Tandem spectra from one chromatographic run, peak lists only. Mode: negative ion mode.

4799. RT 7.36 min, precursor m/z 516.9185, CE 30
Peak m/z|intensity
65.9365|67.9
67.9539|78.1
71.0477|74.0
120.9996|81.6
162.1746|81.0
177.1057|77.8
182.0769|70.5
334.6567|89.0
341.1581|100.0
458.6891|93.5

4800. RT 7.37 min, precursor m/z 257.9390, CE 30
Peak m/z|intensity
64.0087|2.5
128.0090|5.7
222.7515|2.5
257.9390|100.0

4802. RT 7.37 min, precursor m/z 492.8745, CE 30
Peak m/z|intensity
70.0453|78.5
165.8955|100.0
191.0091|80.6
226.7488|72.1
234.0293|71.8
313.3883|85.1
376.9093|82.9
416.3283|82.8

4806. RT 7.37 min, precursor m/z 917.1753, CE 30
Peak m/z|intensity
78.9921|7.8
100.9326|11.8
115.9195|14.7
184.0029|8.0
197.0397|6.6
210.9276|100.0
451.3597|7.9
635.3077|8.7
732.4070|8.2
914.8107|9.0

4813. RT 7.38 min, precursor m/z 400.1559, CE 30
Peak m/z|intensity
65.8906|72.4
66.9791|69.0
83.8903|66.0
106.0854|71.8
115.9198|100.0
116.1316|73.6
177.7807|79.2
228.9271|71.3

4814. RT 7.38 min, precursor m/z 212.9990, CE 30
Peak m/z|intensity
65.9489|4.4
68.9947|6.6
112.9845|20.1
118.9232|24.3
121.1129|4.8
128.0092|100.0
168.1424|4.6
168.9885|51.9
180.9063|6.1

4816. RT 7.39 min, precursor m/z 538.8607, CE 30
Peak m/z|intensity
80.9166|8.4
96.9299|6.9
134.0817|9.1
172.1760|9.6
210.2617|100.0
212.9016|8.2
275.7551|10.2
450.1307|10.9
523.7457|8.8

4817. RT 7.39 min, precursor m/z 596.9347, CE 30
Peak m/z|intensity
53.0605|38.8
60.0376|43.8
61.0592|40.6
78.8957|38.3
84.9413|42.6
115.9195|100.0
162.1565|39.0
592.2507|43.7

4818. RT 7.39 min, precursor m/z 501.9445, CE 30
Peak m/z|intensity
61.9873|100.0
80.1111|27.9
84.0544|24.5
212.2170|28.9
219.2678|27.0
381.2558|28.4
401.1890|27.1

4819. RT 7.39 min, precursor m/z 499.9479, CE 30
Peak m/z|intensity
51.9553|16.2
61.9873|83.4
145.1332|19.2
213.0467|27.8
213.0590|100.0
241.8825|16.1
280.0226|19.1
284.2459|17.0
320.7490|17.3
377.6520|18.6
384.6584|16.8
388.3789|20.0
441.7050|20.8

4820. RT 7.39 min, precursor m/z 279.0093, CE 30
Peak m/z|intensity
58.9187|5.6
94.9069|5.3
106.9056|6.4
128.0092|100.0
167.1542|5.3
180.8161|5.9
218.1518|4.9

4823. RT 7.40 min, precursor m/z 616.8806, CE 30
Peak m/z|intensity
62.8910|30.1
100.9326|95.8
105.9446|30.4
115.9197|100.0
137.9196|33.4
158.9748|70.1
174.9821|34.5
177.1245|34.4
201.1768|31.9
291.0265|31.5
429.0703|36.2
572.2679|32.4
612.0519|33.7
614.3278|30.3

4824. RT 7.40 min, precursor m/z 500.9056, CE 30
Peak m/z|intensity
69.0499|88.4
98.0728|83.3
141.8714|80.2
155.1467|92.9
205.2579|81.6
214.0325|90.3
244.1364|89.9
284.2736|100.0
315.2955|90.3
346.8377|99.0
393.7094|88.5

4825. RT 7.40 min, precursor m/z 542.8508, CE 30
Peak m/z|intensity
82.9017|7.9
162.1440|9.4
210.9490|100.0
249.9999|9.1
541.0130|10.5

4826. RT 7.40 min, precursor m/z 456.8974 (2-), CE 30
Peak m/z|intensity
63.7764|19.1
212.8013|20.4
214.5301|100.0
251.0401|19.0
302.6053|30.8
308.6295|22.8
367.1747|18.6
412.0197|21.8
436.9107|19.0
455.2308|19.1
460.1327|22.7
622.5760|19.1
797.1250|23.9
907.2827|21.6

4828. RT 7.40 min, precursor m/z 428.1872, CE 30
Peak m/z|intensity
60.9844|7.3
84.0183|7.6
96.0740|6.7
99.9249|15.3
100.9327|9.1
115.9197|7.5
162.7953|7.5
210.2164|100.0
210.2289|19.6
217.1429|7.8
253.2903|7.3
288.8817|7.0
383.1900|8.1
415.9740|7.0

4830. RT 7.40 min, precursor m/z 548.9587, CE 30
Peak m/z|intensity
103.1069|67.3
125.1694|70.3
162.1327|100.0
195.8010|70.5
277.7855|75.3
277.8026|65.3
314.3722|65.8
547.4562|82.7

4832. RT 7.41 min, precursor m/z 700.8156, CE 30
Peak m/z|intensity
100.9325|26.9
112.9846|11.4
115.9198|34.3
158.9746|23.4
210.7787|36.4
210.7911|100.0
462.8267|10.8
466.2574|14.1
558.1364|12.2
573.5320|12.6

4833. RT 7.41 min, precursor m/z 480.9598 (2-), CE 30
Peak m/z|intensity
81.9856|17.0
84.8988|18.3
100.8025|17.0
134.5627|17.8
176.8106|18.1
178.7826|18.0
214.8060|100.0
224.9361|18.1
359.4797|21.2
369.4971|17.7
392.7754|19.3
451.4521|19.6
509.6442|19.3
538.9808|20.4

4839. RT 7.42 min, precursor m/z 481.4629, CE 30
Peak m/z|intensity
59.0128|38.1
63.0109|12.0
94.8818|9.7
96.8944|10.3
174.9282|11.3
178.1799|8.6
211.9039|100.0
242.8815|10.6
290.9120|12.3
399.1787|9.5
451.4536|17.9
481.4627|30.2

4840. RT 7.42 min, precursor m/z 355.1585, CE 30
Peak m/z|intensity
60.8869|16.9
62.0050|18.0
105.1026|20.8
116.9276|66.4
177.0440|18.3
229.1673|18.8
287.8235|24.3
311.8776|18.9
355.1582|100.0

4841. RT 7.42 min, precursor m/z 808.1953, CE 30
Peak m/z|intensity
95.1126|79.2
165.0398|78.1
310.1717|73.7
374.4196|70.4
549.2128|68.3
600.8989|100.0

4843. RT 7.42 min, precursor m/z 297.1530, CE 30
Peak m/z|intensity
54.9703|1.8
149.0087|2.6
210.9647|16.6
210.9769|3.8
215.2103|1.7
220.9686|1.8
264.9839|2.1
281.0160|2.6
297.1529|100.0

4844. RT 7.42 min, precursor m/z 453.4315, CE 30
Peak m/z|intensity
59.0127|100.0
59.0486|15.5
59.9057|14.3
363.7664|15.0
374.3282|15.8
422.7984|17.6
423.4200|22.7
429.9836|14.8
453.4309|46.4

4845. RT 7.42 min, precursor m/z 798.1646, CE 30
Peak m/z|intensity
74.9592|100.0
102.8813|70.5
136.0482|78.6
295.2472|84.4
305.2350|83.1
383.1129|81.4
667.3710|86.7

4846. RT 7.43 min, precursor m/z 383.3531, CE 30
Peak m/z|intensity
59.0127|16.4
99.9246|23.7
100.9324|6.6
104.8869|6.1
109.0878|5.7
115.9194|6.7
116.9274|36.9
131.1500|6.2
136.8352|5.5
162.1215|7.4
210.2541|100.0
270.7848|5.9
298.9425|8.0
383.3540|14.9

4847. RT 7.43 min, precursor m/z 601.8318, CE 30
Peak m/z|intensity
58.0784|47.2
61.9873|100.0
83.0945|57.1
120.1038|62.1
127.0565|46.9
281.9135|53.9
316.3395|56.3
528.4579|53.0

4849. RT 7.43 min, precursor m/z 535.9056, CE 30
Peak m/z|intensity
61.9872|100.0
76.0995|17.8
166.1047|16.1
173.1891|19.3
368.7406|19.8
376.9136|18.1

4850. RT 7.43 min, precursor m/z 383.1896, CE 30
Peak m/z|intensity
59.0127|37.5
99.9245|28.2
115.9198|24.9
116.9276|83.9
121.1628|12.9
141.8266|12.7
169.9671|13.8
194.7696|12.8
359.1879|12.6
371.1841|12.4
383.1883|100.0

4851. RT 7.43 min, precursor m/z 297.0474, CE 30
Peak m/z|intensity
79.0522|12.0
121.9240|11.8
149.0087|19.5
206.1054|12.6
213.9702|12.0
232.0070|12.8
281.0164|23.8
281.7731|14.4
292.0161|13.4
297.0470|100.0

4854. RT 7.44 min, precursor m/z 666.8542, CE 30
Peak m/z|intensity
52.9002|26.7
84.9408|24.5
100.9324|77.9
115.9195|100.0
122.0335|31.2
158.9747|81.5
222.1764|32.8
255.3139|30.4
279.0273|27.0
580.3089|30.9

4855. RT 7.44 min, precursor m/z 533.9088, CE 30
Peak m/z|intensity
57.9296|12.2
61.9873|100.0
112.0981|17.3
183.1591|17.3
206.8094|15.7
243.8450|13.8
292.2280|15.6
310.0427|16.9
318.0332|15.7

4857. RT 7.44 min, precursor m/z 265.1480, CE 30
Peak m/z|intensity
64.0096|3.9
96.9591|12.2
162.1289|4.7
200.0676|5.2
214.1925|11.4
214.2051|13.0
265.1479|100.0

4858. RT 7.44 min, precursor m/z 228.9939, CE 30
Peak m/z|intensity
112.9845|100.0
161.8943|7.4
168.1590|7.9
182.8232|7.9
182.9879|53.4
187.8876|8.3
211.1334|10.0

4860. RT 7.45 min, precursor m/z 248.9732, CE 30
Peak m/z|intensity
210.7553|1.0
248.9730|100.0

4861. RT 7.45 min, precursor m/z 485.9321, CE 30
Peak m/z|intensity
61.9872|100.0
83.9518|24.1
108.0218|23.9
131.9059|23.6
152.1360|27.6
198.2488|23.3
238.0357|25.4
318.1075|26.3
413.8675|27.2

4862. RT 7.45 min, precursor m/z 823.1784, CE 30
Peak m/z|intensity
61.9873|36.2
210.1737|24.0
210.1786|37.5
210.1915|100.0
210.1976|28.3
213.8727|9.3
387.3603|9.9
438.0469|8.7
719.6063|9.0
737.1952|11.2
785.4161|9.5

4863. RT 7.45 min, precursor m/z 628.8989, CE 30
Peak m/z|intensity
56.9845|68.8
115.9195|100.0
120.1584|84.2
123.0966|72.5

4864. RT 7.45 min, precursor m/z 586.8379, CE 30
Peak m/z|intensity
62.0917|67.3
81.1033|62.9
86.9406|68.0
115.9198|100.0
127.1672|70.1
164.0928|72.7

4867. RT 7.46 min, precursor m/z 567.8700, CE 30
Peak m/z|intensity
61.9873|100.0
65.9929|17.4
151.1214|16.9
199.2565|20.9
222.7912|17.6
270.3248|19.3
378.6900|17.2
423.4547|19.6
474.3801|25.2
518.3302|24.0
521.5300|18.9
535.5432|22.1

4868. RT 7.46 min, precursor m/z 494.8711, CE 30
Peak m/z|intensity
52.9856|64.1
59.0127|91.7
240.1598|71.8
278.8599|70.7
322.0356|75.0
414.9084|100.0
444.3109|75.9

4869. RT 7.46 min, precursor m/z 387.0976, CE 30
Peak m/z|intensity
65.2741|6.8
69.1829|6.8
70.5779|6.7
88.8915|6.9
121.2100|7.5
129.7912|6.9
147.5902|7.2
177.6243|7.3
183.6288|7.3
193.4350|7.3
210.2609|10.9
210.2786|100.0
233.6492|7.1
302.5919|26.1

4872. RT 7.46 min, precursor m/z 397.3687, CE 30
Peak m/z|intensity
59.0127|100.0
162.0832|8.9
162.0903|9.6
169.2021|8.8
180.8772|9.0
210.1710|19.7
210.1794|82.7
210.1923|70.0
397.3687|52.6

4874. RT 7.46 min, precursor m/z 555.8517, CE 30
Peak m/z|intensity
61.9872|100.0
154.1178|28.1
162.0848|25.8
429.8491|27.1
447.3623|27.3

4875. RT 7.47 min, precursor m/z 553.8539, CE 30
Peak m/z|intensity
51.0791|26.2
61.9872|100.0
88.9965|28.4
131.0863|27.8
164.8707|27.5
190.0643|29.2
255.9656|29.7
373.1962|28.1

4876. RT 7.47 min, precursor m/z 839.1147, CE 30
Peak m/z|intensity
64.0849|38.9
78.9177|52.6
80.9156|100.0
85.0080|29.8
115.9196|34.5
226.9429|29.2
382.4209|31.4
474.1537|34.1
667.7760|33.1

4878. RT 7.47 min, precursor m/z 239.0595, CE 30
Peak m/z|intensity
91.0210|6.2
223.0280|100.0

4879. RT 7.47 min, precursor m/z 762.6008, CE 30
Peak m/z|intensity
61.9872|100.0
102.0917|4.2
299.9517|5.3
352.6595|4.7
547.6414|4.9

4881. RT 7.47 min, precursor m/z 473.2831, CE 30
Peak m/z|intensity
62.9901|16.1
132.8815|18.5
133.0044|13.3
147.8861|13.2
214.7967|58.8
256.7112|16.0
256.7276|14.8
434.1019|17.7
473.2829|100.0

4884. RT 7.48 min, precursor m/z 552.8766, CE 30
Peak m/z|intensity
162.0575|100.0
194.9276|65.1
255.9867|75.1
273.7977|59.8
306.1222|60.4
344.2641|91.2
358.6853|78.4
382.0988|72.8
519.7806|69.5

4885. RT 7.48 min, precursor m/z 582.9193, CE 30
Peak m/z|intensity
54.9009|52.1
107.9393|52.2
115.9194|88.2
146.1805|45.1
158.9749|100.0
196.0529|48.6
369.0229|55.9
381.0572|60.9
450.7343|58.0

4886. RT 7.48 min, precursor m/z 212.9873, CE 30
Peak m/z|intensity
67.0057|6.1
99.9358|5.8
108.1345|5.0
108.1389|6.7
112.9846|19.8
118.9232|21.3
128.0092|100.0
166.9926|6.8
168.9887|56.1
169.1230|7.8
192.1240|6.3
211.1129|69.2
211.1244|10.3

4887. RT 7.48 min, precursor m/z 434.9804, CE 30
Peak m/z|intensity
61.9852|91.0
245.2025|99.4
277.6937|81.8
278.8872|87.5
314.3866|88.9
335.7629|100.0
394.2008|92.9

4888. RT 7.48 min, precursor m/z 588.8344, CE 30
Peak m/z|intensity
90.0527|66.9
121.9383|69.5
167.9189|77.2
174.9262|76.2
246.8737|71.4
281.8051|77.8
289.9836|75.2
364.1029|93.3
364.8335|85.6
395.0412|72.0
415.2759|75.9
487.0026|100.0
521.4081|76.1

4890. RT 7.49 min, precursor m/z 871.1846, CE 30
Peak m/z|intensity
63.8998|9.1
64.9324|8.6
68.9947|39.7
112.9846|100.0
154.8129|9.6
209.8358|9.7
210.2566|9.2
241.1026|9.5
247.2571|9.8
280.1841|8.5
421.0610|9.8
660.0795|9.4
776.2684|10.4

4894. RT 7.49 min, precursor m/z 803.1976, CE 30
Peak m/z|intensity
74.9895|1.7
91.0210|26.0
93.0001|1.1
149.0086|14.0
165.0401|83.1
223.0280|100.0
239.0596|6.9
297.0465|2.8
700.0110|1.6

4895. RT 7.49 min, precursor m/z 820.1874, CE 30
Peak m/z|intensity
61.9872|100.0

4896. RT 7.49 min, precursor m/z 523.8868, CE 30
Peak m/z|intensity
61.9873|100.0
72.8852|27.4
99.8770|27.8
112.9013|22.8
127.9250|29.8
139.0785|24.8
172.0338|25.6
235.1015|26.4
280.0928|42.6
485.1893|30.2

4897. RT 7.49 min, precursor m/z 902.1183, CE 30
Peak m/z|intensity
64.9428|47.4
93.8831|45.8
115.9199|69.6
142.0899|46.9
162.0945|42.0
196.1775|47.7
198.0526|47.0
247.9632|100.0
316.2904|47.1
351.9485|50.6
375.8932|43.1
731.1287|53.1
786.4892|66.1
875.4572|51.9

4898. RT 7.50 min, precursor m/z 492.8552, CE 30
Peak m/z|intensity
56.0304|71.4
57.9140|67.3
149.8310|74.0
268.0924|100.0
316.0822|73.9
372.1146|71.9
373.1927|84.2
393.0300|79.7

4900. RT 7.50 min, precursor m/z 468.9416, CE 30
Peak m/z|intensity
81.8770|64.0
87.9896|59.8
162.0973|100.0
178.0427|70.8
273.0238|76.3
317.2306|82.1
325.6701|69.0

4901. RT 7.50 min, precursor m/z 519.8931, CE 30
Peak m/z|intensity
61.9873|52.4
78.9386|9.8
211.0623|15.9
211.0813|100.0
349.1449|10.3

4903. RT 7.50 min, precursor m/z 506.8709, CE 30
Peak m/z|intensity
64.9939|100.0
141.9086|80.7
172.0746|78.6
263.7333|82.4
359.3290|83.2
453.4977|89.5

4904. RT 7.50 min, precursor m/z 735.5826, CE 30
Peak m/z|intensity
66.0717|80.3
80.9522|68.8
139.1541|79.7
265.2781|78.3
265.8103|100.0
611.8413|77.6
719.2343|89.4

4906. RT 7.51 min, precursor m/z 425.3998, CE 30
Peak m/z|intensity
59.0127|100.0
80.9377|10.8
125.9797|12.8
150.9171|14.4
151.0047|12.3
152.1435|12.5
181.1139|10.6
224.9464|12.0
389.9440|13.3
395.3892|23.8
425.3996|67.0

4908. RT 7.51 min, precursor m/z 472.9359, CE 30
Peak m/z|intensity
125.0297|17.3
198.0165|16.9
212.9454|100.0
380.1468|20.1
405.4509|17.7
421.1027|18.1

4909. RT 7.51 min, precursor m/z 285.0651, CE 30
Peak m/z|intensity
56.9897|11.7
60.0665|12.1
69.0319|14.2
79.9354|14.2
85.0303|13.4
97.8827|13.5
162.1247|14.1
212.8807|59.6
212.8931|32.1
221.0337|12.4
223.0283|100.0
225.0244|19.8

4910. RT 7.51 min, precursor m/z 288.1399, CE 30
Peak m/z|intensity
66.9787|14.9
86.9187|12.8
86.9219|14.6
91.8886|14.4
99.9248|16.9
115.9196|14.3
134.8766|13.5
172.8750|15.0
202.0295|26.4
212.8826|20.0
245.0850|100.0

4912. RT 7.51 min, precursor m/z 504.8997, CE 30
Peak m/z|intensity
189.1886|100.0
241.0667|75.7
330.0523|88.0
336.2049|84.6

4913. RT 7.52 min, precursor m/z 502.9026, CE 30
Peak m/z|intensity
212.2645|83.2
247.1412|100.0
265.1227|89.8
341.2917|81.4
465.5452|89.6
474.0165|82.8

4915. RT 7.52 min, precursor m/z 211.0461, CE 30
Peak m/z|intensity
94.0736|20.1
100.0527|15.2
112.9847|100.0
118.9464|18.8
151.0059|19.9
167.1071|27.1
178.9105|76.5
180.0393|18.2
189.1802|16.3
192.0363|20.6

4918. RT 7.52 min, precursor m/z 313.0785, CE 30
Peak m/z|intensity
65.8992|1.4
74.9897|5.5
78.0622|1.4
80.1008|1.3
80.1035|1.3
91.0210|100.0
93.0002|3.5
101.0239|1.4
119.0502|1.3
152.9882|1.6
162.1293|1.5
212.0968|9.1
212.1093|2.3
297.0475|3.7

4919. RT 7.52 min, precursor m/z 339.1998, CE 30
Peak m/z|intensity
68.9851|2.8
119.0318|2.8
143.0864|2.5
150.0714|2.8
212.7914|13.3
212.8034|5.2
252.3073|2.7
309.1395|2.9
312.8452|2.9
339.1999|100.0

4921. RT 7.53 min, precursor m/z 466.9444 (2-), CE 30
Peak m/z|intensity
65.4885|37.6
67.4829|34.1
153.4448|37.7
158.2087|32.2
159.7661|32.6
208.9633|32.3
302.5884|100.0
302.6099|68.0
324.5993|36.4
423.4206|63.1
437.4359|39.4
462.6083|33.5
538.2612|39.0
797.0538|37.5

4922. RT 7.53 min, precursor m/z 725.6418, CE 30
Peak m/z|intensity
72.9046|91.7
76.9956|84.5
86.8927|93.8
355.7663|100.0
373.1842|98.8
429.1825|94.7
558.4202|97.7
631.5278|97.6

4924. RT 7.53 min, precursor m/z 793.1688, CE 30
Peak m/z|intensity
162.1400|90.0
256.3000|84.8
279.3070|97.1
399.9874|100.0
477.0424|88.0

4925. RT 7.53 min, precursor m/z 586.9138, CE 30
Peak m/z|intensity
66.4592|11.8
66.5740|10.5
67.6878|11.1
71.9058|11.8
77.7232|10.7
91.7499|10.6
157.4984|11.2
198.3105|12.2
210.6161|53.5
210.6293|100.0
275.3849|11.7
302.5988|44.1
352.2206|13.2
456.0238|12.0

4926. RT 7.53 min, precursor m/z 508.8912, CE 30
Peak m/z|intensity
59.0126|97.7
62.0718|74.2
143.0816|76.9
306.9286|95.4
331.9001|100.0
438.8061|77.8
503.3914|78.2

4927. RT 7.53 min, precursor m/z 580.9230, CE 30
Peak m/z|intensity
79.0334|50.6
115.9197|100.0
190.8502|48.3
211.2198|50.0
334.9188|51.8
339.3174|46.8

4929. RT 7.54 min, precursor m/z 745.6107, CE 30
Peak m/z|intensity
52.0709|49.8
53.9652|52.0
92.9500|58.5
227.1394|54.2
304.1344|66.9
439.2641|63.8
492.9246|62.7
699.6050|100.0
719.6489|60.6

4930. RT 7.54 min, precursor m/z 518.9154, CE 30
Peak m/z|intensity
61.9794|100.0
62.0148|85.3
255.9084|93.4
307.0836|100.0
317.2944|85.5

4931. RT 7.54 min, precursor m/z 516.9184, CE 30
Peak m/z|intensity
90.0161|84.3
106.9318|100.0
114.0753|99.5
159.9526|83.1
173.9453|85.5
406.3874|95.5
506.3999|92.6

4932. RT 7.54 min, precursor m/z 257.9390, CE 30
Peak m/z|intensity
94.0663|2.2
128.0091|5.6
151.8204|2.8
257.9389|100.0

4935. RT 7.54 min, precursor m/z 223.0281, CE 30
Peak m/z|intensity
222.9656|0.7
223.0024|0.8
223.0280|100.0
223.0535|0.6

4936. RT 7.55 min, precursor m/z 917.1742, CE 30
Peak m/z|intensity
74.0420|16.8
100.9326|51.7
115.9197|100.0
149.1677|16.4
158.9749|28.1
160.8923|28.6
223.0282|22.7
233.7751|18.4
239.9094|16.9
330.8854|18.1
793.9586|17.9
809.0988|18.6
810.6984|19.9

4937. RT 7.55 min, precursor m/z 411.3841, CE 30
Peak m/z|intensity
50.0390|12.5
59.0128|46.2
162.1590|17.1
213.9157|21.3
213.9262|68.7
213.9371|23.1
219.7943|14.7
273.9407|18.6
345.0049|15.3
381.3744|52.6
411.3846|100.0

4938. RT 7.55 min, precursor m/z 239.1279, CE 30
Peak m/z|intensity
91.0210|5.9
223.0280|100.0
224.0278|1.3

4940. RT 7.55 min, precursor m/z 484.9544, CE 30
Peak m/z|intensity
96.0718|94.8
138.9138|78.6
259.2322|93.3
270.8542|86.2
289.2527|96.1
315.1590|100.0
395.6782|95.8

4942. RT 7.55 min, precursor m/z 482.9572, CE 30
Peak m/z|intensity
77.9448|75.0
101.9919|70.6
146.1279|83.2
160.1872|79.3
168.1083|88.2
217.2261|72.0
299.3030|81.1
442.7217|100.0

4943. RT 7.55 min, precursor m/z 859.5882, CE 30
Peak m/z|intensity
100.9324|18.5
115.9196|24.6
158.9747|31.9
210.2509|100.0
247.9634|11.6
321.9835|6.7
356.3244|6.2
391.8168|6.8
397.7822|6.4
411.4923|7.4
414.9987|8.4
566.2682|7.6
582.9053|6.9
748.3630|7.9

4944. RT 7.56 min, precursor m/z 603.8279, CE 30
Peak m/z|intensity
61.9872|33.7
210.2126|41.0
210.2353|100.0
210.2528|45.3
210.2607|31.3
331.2143|24.7

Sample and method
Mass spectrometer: Thermo Q Exactive HF-X Orbitrap
Preparation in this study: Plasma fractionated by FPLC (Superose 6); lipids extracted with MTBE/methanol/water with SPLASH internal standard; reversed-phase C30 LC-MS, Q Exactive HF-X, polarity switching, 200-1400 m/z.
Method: reversed phase C30, polarity switching
Run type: pooled QC
Sample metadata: sec fraction: QC Pool; sample source: Plasma VLDL Fraction; material: Blood (plasma)
Dataset: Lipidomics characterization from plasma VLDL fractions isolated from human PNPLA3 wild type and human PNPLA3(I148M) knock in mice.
